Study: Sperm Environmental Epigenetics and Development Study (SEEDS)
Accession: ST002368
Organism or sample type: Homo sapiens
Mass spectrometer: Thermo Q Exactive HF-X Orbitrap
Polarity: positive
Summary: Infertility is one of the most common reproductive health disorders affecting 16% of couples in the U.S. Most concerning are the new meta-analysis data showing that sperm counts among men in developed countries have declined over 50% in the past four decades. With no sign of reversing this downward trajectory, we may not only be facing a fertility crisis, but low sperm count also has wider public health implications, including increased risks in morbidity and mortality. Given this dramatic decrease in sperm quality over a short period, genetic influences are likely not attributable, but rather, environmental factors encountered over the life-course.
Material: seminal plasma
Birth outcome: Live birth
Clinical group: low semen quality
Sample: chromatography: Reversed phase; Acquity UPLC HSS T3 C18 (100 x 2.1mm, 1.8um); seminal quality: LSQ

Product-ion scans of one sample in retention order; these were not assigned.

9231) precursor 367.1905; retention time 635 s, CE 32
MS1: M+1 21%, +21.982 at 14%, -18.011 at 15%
masses = [69.0701,81.0704,97.0647,169.1010,181.1014,185.0599,187.0756,207.1162,209.0961,211.1123,223.1111,225.1318,227.1076,237.0898,237.1292,239.1067,251.1087,253.1223,265.1219,269.1175,271.1357,283.1328,303.1751,321.1894,331.1694,339.1988,349.1798,367.1959]
heights = [174,56,45,36,37,54,90,36,52,38,39,76,48,51,44,42,38,145,113,89,80,259,49,108,83,55,330,1000]

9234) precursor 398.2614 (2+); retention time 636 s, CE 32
masses = [72.0807,81.0700,84.0809,95.0860,99.0800,108.0805,112.1121,129.0702,171.0811,213.1271,234.1487,279.1725,297.1855,298.1933,315.1957,339.2318,348.2405,357.2490,363.2312,371.2474,380.2601,380.7591,389.2591,389.7606,400.2695,445.3087,463.3178,464.3209]
heights = [199,233,290,90,119,119,88,80,79,163,109,112,447,88,200,90,123,87,146,120,217,87,157,89,110,246,1000,180]

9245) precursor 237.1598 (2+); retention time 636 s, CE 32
masses = [59.2655,59.2728,73.0467,79.0536,81.0701,89.0416,91.0567,107.0519,179.1052,181.1011,192.9637,195.1152,204.9635,207.0313,207.0687,222.9769,223.0638,225.0792,228.1553,244.2074,255.0918]
heights = [53,47,100,40,42,39,36,73,43,83,35,91,37,63,227,76,1000,72,50,46,54]

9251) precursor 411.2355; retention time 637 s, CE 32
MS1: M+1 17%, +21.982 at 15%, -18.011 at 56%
masses = [81.0701,253.1055,283.1523,285.1086,303.1291,365.1611,379.1928,391.1255,393.1408,393.2300,397.1897,411.2368]
heights = [5,13,7,5,11,14,23,9,11,11,34,1000]

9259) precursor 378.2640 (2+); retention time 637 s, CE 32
masses = [55.0543,55.9346,67.0534,70.0644,72.0800,79.0540,81.0701,94.9607,95.0845,99.0795,110.7015,147.1826,162.4001,197.3664,234.1516,333.2357,342.2400,351.2450,360.2231,360.7556,397.1954,494.3280]
heights = [68,46,51,50,148,47,293,44,101,205,43,56,46,51,50,75,223,161,1000,70,87,63]

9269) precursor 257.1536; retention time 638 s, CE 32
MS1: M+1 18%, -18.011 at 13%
masses = [67.0543,91.0544,105.0700,117.0700,119.0857,129.0701,131.0857,141.0705,143.0855,145.0652,145.1012,147.0806,155.0858,157.1008,159.0807,161.0960,169.1013,171.0799,173.0966,183.1164,193.1015,195.1178,197.1326,211.1488,221.1332,229.1591,239.1427,257.1523]
heights = [23,29,40,295,32,47,92,23,46,30,43,23,66,19,299,43,44,53,94,20,18,32,212,79,58,85,257,1000]

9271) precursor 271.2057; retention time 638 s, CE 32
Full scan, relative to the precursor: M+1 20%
masses = [79.0542,81.0700,91.0543,93.0700,95.0858,105.0700,117.0700,119.0857,129.0700,131.0856,133.0651,143.0857,145.0653,145.1017,147.0804,147.1169,155.0862,157.1014,159.0816,159.1173,169.1011,171.1165,173.0965,173.1330,183.1174,201.1275,211.1484,225.1645]
heights = [126,327,148,192,149,227,363,165,224,411,157,216,143,295,146,132,144,268,185,1000,153,232,167,180,243,813,511,177]

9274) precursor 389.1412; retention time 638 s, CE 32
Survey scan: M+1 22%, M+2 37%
masses = [55.9349,72.9370,81.0693,145.0647,168.9932,202.9796,204.9929,219.0093,220.9872,229.0309,253.0276,257.0618,275.0765,279.0631,281.0608,283.0644,293.0796,297.0783,329.0872,331.1034,345.1074,347.0959,353.1245,357.1920,371.1355,375.2021,387.1247,389.1399]
heights = [23,25,13,28,15,21,35,15,23,39,18,12,22,13,15,13,17,21,17,14,13,20,25,56,351,110,22,1000]

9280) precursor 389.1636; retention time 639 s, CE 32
masses = [55.9347,72.9373,81.0698,145.0648,159.0798,168.9936,202.9773,204.9933,220.9859,229.0319,253.0294,257.0616,275.0752,279.0642,281.0628,283.0642,293.0775,297.0794,317.0945,329.0872,331.1043,345.1063,347.0939,353.1260,357.1926,371.1360,375.2028,387.1285]
heights = [61,60,53,71,38,49,55,79,75,110,44,44,55,40,50,43,40,54,34,44,42,39,50,73,149,1000,270,59]

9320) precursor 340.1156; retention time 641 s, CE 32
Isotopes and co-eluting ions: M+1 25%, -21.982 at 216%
masses = [100.1110,268.7638,291.9007,302.7963,340.1133]
heights = [17,11,12,15,1000]

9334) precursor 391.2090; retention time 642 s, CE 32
masses = [56.9651,149.0235,167.0369,227.0606,249.0790,267.0906,275.0962,293.1063,307.1219,311.1180,329.1337,331.1879,355.1582,373.1694]
heights = [32,127,35,33,91,158,178,576,31,87,46,32,240,1000]

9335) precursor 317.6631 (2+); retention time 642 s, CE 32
masses = [81.0701,93.0701,95.0857,99.0803,105.0700,107.0494,119.0859,129.0702,131.0859,133.1012,143.0854,145.1014,157.1012,159.1167,169.1015,171.1168,183.1168,187.1115,189.1275,197.1329,201.0556,201.1265,215.1421,259.1698,271.2073,281.1902,299.2008,300.2050]
heights = [221,96,176,104,84,95,75,74,132,79,83,127,116,149,79,150,107,102,88,102,304,175,79,116,95,228,1000,220]

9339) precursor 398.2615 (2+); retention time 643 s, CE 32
masses = [72.0804,81.0701,84.0806,99.0807,107.0477,108.0798,112.1116,131.0863,234.1470,299.1995,304.1257,339.2164,348.2353,352.1898,357.2466,363.2235,371.2431,371.7581,372.2681,380.2546,380.7665,381.2746,388.7780,389.2572,389.7903,445.3124,461.3050,463.3174]
heights = [461,730,885,618,216,469,485,207,331,353,266,380,501,319,319,258,535,310,234,579,481,425,234,553,1000,225,248,605]

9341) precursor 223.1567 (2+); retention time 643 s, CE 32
masses = [207.0327,225.0430,226.0432,227.0221]
heights = [70,1000,32,98]

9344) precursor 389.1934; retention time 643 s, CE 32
masses = [72.9373,81.0700,84.0809,184.0033,185.0114,319.1212,329.1057,351.1111,353.1359,357.1921,371.1476]
heights = [37,45,46,47,35,49,56,32,88,47,1000]

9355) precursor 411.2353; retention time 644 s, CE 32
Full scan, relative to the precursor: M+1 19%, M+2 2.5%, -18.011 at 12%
masses = [81.0698,114.1026,191.0020,253.1054,295.0645,303.1281,361.1252,365.1662,379.1440,383.1764,391.1202,393.1320,393.2376,397.1480,411.2361]
heights = [8,6,5,12,7,7,6,9,8,6,6,7,14,6,1000]

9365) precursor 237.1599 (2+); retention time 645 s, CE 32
masses = [59.2660,73.0472,81.0697,89.0419,91.0569,93.0695,107.0527,109.0639,114.1024,138.5821,167.0840,177.1265,179.1062,181.1006,186.1258,195.1170,207.0322,207.0689,219.1409,222.9769,223.0635,225.0374,225.0795,228.1554,228.6546,237.1619,244.2055,255.0878]
heights = [36,124,94,40,50,32,91,40,75,44,32,40,77,48,33,58,82,213,43,54,1000,32,59,197,35,489,87,36]

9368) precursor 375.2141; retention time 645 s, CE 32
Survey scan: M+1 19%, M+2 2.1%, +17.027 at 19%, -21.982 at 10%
masses = [357.2029,375.2142]
heights = [38,1000]

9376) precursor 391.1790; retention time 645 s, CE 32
masses = [84.0807,149.0237,275.0959,293.1060,311.1164,331.1895,355.1570,373.1755]
heights = [59,297,227,758,111,53,216,1000]

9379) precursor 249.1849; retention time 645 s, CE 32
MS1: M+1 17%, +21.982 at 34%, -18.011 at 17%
masses = [93.0698,95.0857,99.0802,105.0701,109.1010,119.0857,121.0651,121.1011,133.1015,135.0802,135.1173,147.0812,147.1166,161.0955,165.0912,170.9573,174.8993,179.1062,187.1476,188.9682,189.1638,193.1202,202.8959,202.9842,203.1786,213.1626,220.9082,231.1752]
heights = [163,113,172,325,137,312,103,122,443,120,107,122,152,106,185,111,111,111,113,186,1000,116,185,151,120,157,229,429]

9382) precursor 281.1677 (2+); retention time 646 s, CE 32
masses = [70.0654,71.0856,81.0697,87.0799,99.0808,112.0878,119.0695,159.0818,168.0900,175.1187,181.1036,183.1182,207.1199,221.1301,225.1299,230.1365,240.1464,254.1560,263.1678,264.6181,272.1621,272.6674,283.0338,286.1492,299.0625,343.1761,409.2325,427.2421]
heights = [481,1000,430,320,892,260,189,391,438,734,188,247,196,416,228,266,298,289,813,268,862,252,186,292,792,667,264,325]

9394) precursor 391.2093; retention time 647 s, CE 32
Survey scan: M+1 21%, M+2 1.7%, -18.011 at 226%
masses = [149.0234,167.0376,249.0823,267.0904,275.0992,292.1606,293.1084,315.1274,329.1416,331.1892,333.1432,355.1608,373.1743,391.2066]
heights = [27,6,23,29,6,5,10,5,7,5,6,27,110,1000]

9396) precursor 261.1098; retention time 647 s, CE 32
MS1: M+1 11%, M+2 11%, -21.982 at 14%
masses = [84.0795,84.9588,93.0686,105.0688,117.0683,119.0848,129.1000,131.0838,133.0632,135.0110,135.0784,145.0992,147.0776,157.0962,159.0776,159.1145,186.9243,187.1064,201.0421,201.1253,201.1611,214.9552,215.1389,215.1803,220.8747,243.1304,247.0446,261.1100]
heights = [14,15,15,14,22,15,15,31,28,35,13,22,20,14,15,18,21,16,24,15,32,29,24,13,14,38,20,1000]

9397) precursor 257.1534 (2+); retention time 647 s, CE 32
masses = [67.0547,81.0703,84.9599,85.0289,88.0399,93.0702,95.0858,117.0704,131.0854,143.0857,145.0644,148.5976,155.6050,159.0815,161.6055,162.1114,168.6115,169.1030,175.6213,196.6447,197.1352,211.1490,224.9192,229.1598,239.1413,242.9289,243.0913,257.1513]
heights = [121,126,152,352,192,112,93,148,184,219,114,116,93,368,123,142,208,106,148,163,106,93,163,99,191,572,93,1000]

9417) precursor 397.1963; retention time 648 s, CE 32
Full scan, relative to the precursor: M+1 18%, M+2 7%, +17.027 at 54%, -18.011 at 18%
masses = [357.2036,379.1870,397.1967]
heights = [16,101,1000]

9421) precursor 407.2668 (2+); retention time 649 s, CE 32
masses = [199.0207,265.0529,283.0630,348.2438,371.1316,371.2394,375.2011,380.2525,389.1413,389.2422,390.1434]
heights = [41,84,236,34,375,38,51,50,1000,45,37]

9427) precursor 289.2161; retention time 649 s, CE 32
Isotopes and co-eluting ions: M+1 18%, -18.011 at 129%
masses = [81.0700,91.0543,93.0699,95.0855,105.0700,107.0859,117.0703,119.0855,129.0702,131.0856,133.1015,143.0856,145.0644,145.1015,147.1174,155.0855,159.0812,159.1173,161.0965,169.1000,173.0967,173.1333,177.1272,199.1480,201.1276,229.1574,243.1729,271.1675]
heights = [799,464,446,461,628,380,602,684,653,899,678,510,507,771,474,391,474,1000,508,397,445,507,424,613,390,740,637,606]

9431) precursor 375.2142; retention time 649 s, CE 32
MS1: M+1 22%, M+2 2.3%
masses = [357.2050,375.2144]
heights = [16,1000]

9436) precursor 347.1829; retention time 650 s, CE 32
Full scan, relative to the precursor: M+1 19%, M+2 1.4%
masses = [329.1726,347.1830]
heights = [15,1000]

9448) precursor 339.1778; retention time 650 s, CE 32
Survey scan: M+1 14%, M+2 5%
masses = [67.9347,131.0838,181.0491,199.0268,202.8753,204.8748,211.0484,218.8685,220.8850,233.1403,289.1818,303.1232,304.9422,307.1736,310.9308,321.1143,321.1839,322.9538,339.1783]
heights = [6,6,6,14,10,5,5,7,6,6,8,6,7,6,9,11,7,7,1000]

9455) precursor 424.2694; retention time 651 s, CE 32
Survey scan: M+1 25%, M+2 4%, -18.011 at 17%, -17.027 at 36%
masses = [55.0553,81.0700,83.0858,91.0550,93.0705,105.0700,107.0729,117.0711,120.0812,134.0959,196.0975,215.0614,216.0691,219.1397,235.1544,240.0692,248.1665,260.1649,278.1747,294.1718,306.1732,324.1837,370.2111,374.1801,392.1819,406.2666,410.1880,424.2733]
heights = [13,11,17,18,11,11,41,12,53,13,13,16,13,11,43,18,12,64,147,15,49,355,14,16,39,42,11,1000]

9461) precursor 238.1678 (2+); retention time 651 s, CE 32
masses = [55.0545,70.0652,87.0794,114.1029,119.0693,139.0870,145.0868,175.1176,180.1265,194.1231,207.1672,215.1647,215.6673,224.0641,229.1626,229.6640,238.1669]
heights = [36,60,53,66,31,39,50,45,120,127,42,242,47,113,1000,271,316]

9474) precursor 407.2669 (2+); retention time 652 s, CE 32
masses = [81.0697,84.0808,95.0856,114.1031,129.0695,213.1272,297.1857,316.2260,339.2373,348.2427,348.7462,357.2480,357.7502,362.2400,366.2508,371.1330,371.2474,371.7491,380.2513,380.7481,389.1417,389.2555,389.7610,398.2603,417.3114,419.3159,445.3033,463.3139]
heights = [404,620,251,336,180,217,368,201,244,720,343,730,301,227,268,239,764,202,1000,430,786,572,181,297,199,178,276,447]

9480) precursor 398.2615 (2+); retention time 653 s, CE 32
masses = [72.0807,81.0698,84.0810,93.0701,95.0855,114.1033,213.1265,297.1843,299.2003,315.1971,330.2222,339.2372,348.2423,348.7421,357.2461,357.7484,366.2530,370.7204,371.2443,371.7446,380.2516,380.7524,389.2508,389.7684,417.3121,445.3069,461.3004,463.3211]
heights = [281,348,618,176,258,346,226,317,299,203,176,382,740,371,747,299,181,215,626,190,1000,416,410,255,229,281,189,536]

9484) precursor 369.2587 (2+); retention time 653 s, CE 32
masses = [55.0548,69.0706,72.0809,81.0702,83.0858,93.0699,95.0857,99.0807,109.1022,110.0711,147.1184,149.1334,161.1331,179.1424,288.2010,301.2072,324.2376,333.2391,333.7408,337.1266,342.2423,342.7454,351.1530,351.2571,351.7513,360.2550,360.7570,373.1136]
heights = [304,186,849,714,465,285,402,221,254,185,206,256,389,248,188,335,229,520,343,240,937,460,290,1000,215,411,250,281]

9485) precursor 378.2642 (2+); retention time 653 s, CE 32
masses = [55.0546,55.9348,67.0539,72.0807,81.0698,83.0854,144.9576,333.2351,342.2398,342.7359,351.2437,360.2421,364.1431,365.1301,368.7303,378.2665]
heights = [35,25,22,65,62,37,25,35,89,41,75,113,31,28,30,1000]

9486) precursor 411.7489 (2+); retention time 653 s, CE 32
masses = [67.0544,69.0699,79.0543,81.0701,91.0545,93.0697,95.0612,95.0857,97.0644,99.0804,110.0716,112.0867,114.1028,299.1985,334.6918,343.6942,375.7285,376.2312,384.7325,385.2346,390.2529,393.7376,394.2406,402.7437,403.2453,408.2641,426.2708,630.3937]
heights = [108,44,42,93,38,68,45,359,39,52,74,47,65,106,44,76,275,127,789,352,62,1000,442,725,325,76,38,44]

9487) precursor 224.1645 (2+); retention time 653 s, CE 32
masses = [84.0803,105.9345,145.9665,149.9613,163.9776,166.1236,167.9718,177.9660,180.1194,195.9124,201.1620,208.0336,210.9520,215.1594,215.6611,226.0436,227.0404,228.0228]
heights = [62,59,47,92,50,34,39,51,158,53,97,67,47,650,154,1000,151,98]

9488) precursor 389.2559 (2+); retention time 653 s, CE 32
masses = [55.0545,69.0698,81.0695,84.0810,93.0695,95.0853,191.1463,297.1843,299.2003,319.1165,333.2109,339.2361,348.2419,348.7400,351.2355,357.1937,357.7466,362.2356,371.1558,371.2467,371.7490,380.2513,380.7483,400.2749,427.2864,445.3034,461.3019,463.3116]
heights = [162,181,277,543,164,151,174,177,142,133,135,289,457,232,300,801,133,170,1000,206,185,618,287,179,156,207,165,179]

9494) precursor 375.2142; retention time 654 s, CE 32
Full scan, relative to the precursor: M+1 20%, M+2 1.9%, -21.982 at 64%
masses = [357.2032,375.2141]
heights = [37,1000]

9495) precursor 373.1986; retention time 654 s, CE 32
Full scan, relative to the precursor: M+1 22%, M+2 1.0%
masses = [355.1879,373.1983]
heights = [52,1000]

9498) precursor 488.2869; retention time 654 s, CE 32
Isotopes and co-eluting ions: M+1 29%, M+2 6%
masses = [81.0699,152.0569,153.0403,300.2032,301.2160,452.2615,470.2633,488.2873]
heights = [30,1000,54,53,115,73,379,235]

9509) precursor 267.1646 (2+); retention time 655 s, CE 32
masses = [84.0808,103.5197,121.1023,123.0419,147.1172,172.6044,175.6056,213.1679,216.3057,226.1505,235.1582,235.6598,244.1626,244.6651,249.1863,258.1620,267.1671,302.7903,500.8264]
heights = [351,112,151,130,202,146,122,204,161,176,1000,287,659,242,232,283,932,155,136]

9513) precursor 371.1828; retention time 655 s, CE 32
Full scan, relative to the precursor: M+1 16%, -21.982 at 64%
masses = [55.0545,69.0701,81.0699,84.0809,95.0854,105.0695,213.1254,246.1934,251.1710,262.1811,304.9387,321.7220,348.2423,353.1735,371.1820]
heights = [14,12,26,43,24,13,15,16,12,15,16,16,16,45,1000]

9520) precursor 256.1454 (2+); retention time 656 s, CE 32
masses = [60.0813,67.0541,79.0541,81.0698,85.0285,88.0393,93.0699,95.0856,105.0710,107.0486,107.0850,119.0851,131.0867,135.1170,144.1016,147.5890,153.5888,154.5967,160.5961,162.1125,167.6042,168.1068,174.6122,195.6360,196.1375,196.9205,296.1862,424.2502]
heights = [167,137,173,95,1000,306,229,212,148,129,110,90,131,89,217,212,124,164,282,585,466,111,398,438,91,142,100,135]

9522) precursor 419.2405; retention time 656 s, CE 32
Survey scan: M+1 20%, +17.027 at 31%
masses = [401.2259,419.2400]
heights = [44,1000]

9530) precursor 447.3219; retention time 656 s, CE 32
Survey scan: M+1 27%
masses = [81.0700,84.0809,86.0963,93.0701,130.0866,202.1615,217.1459,218.1501,234.1493,235.1541,318.2430,401.2958,402.3007,403.3304,447.3189]
heights = [14,44,9,10,11,9,8,14,12,11,69,9,277,12,1000]

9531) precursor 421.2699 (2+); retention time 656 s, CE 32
masses = [69.0701,70.0649,72.0806,81.0699,84.0811,99.0803,114.1026,175.1185,214.1561,223.1590,275.1836,299.2007,321.1879,372.2603,372.7565,381.2666,389.1625,390.2703,394.2589,394.7545,402.7460,403.2656,403.7669,407.1489,411.7594,412.2693,412.7669,445.3129]
heights = [93,163,163,210,100,152,530,90,131,123,78,137,237,217,105,235,242,147,201,132,82,661,239,84,123,1000,309,111]

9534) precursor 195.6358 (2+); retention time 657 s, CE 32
masses = [55.9349,71.9293,72.9371,73.9452,84.9597,85.0282,89.9399,90.9477,102.9479,105.9349,107.9510,117.9346,118.9430,119.9510,123.9458,131.9502,133.9663,134.9593,135.9454,149.9612,163.9772,167.9718]
heights = [53,114,99,46,32,31,198,43,36,668,44,305,56,81,50,360,32,58,42,1000,174,73]

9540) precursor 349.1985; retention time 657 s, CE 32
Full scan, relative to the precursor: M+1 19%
masses = [331.1903,349.1984]
heights = [16,1000]

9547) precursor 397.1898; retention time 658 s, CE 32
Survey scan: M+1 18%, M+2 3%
masses = [215.0606,275.1349,295.1137,329.1427,347.1534,365.1641,383.1742,397.1919]
heights = [36,31,39,135,401,1000,522,196]
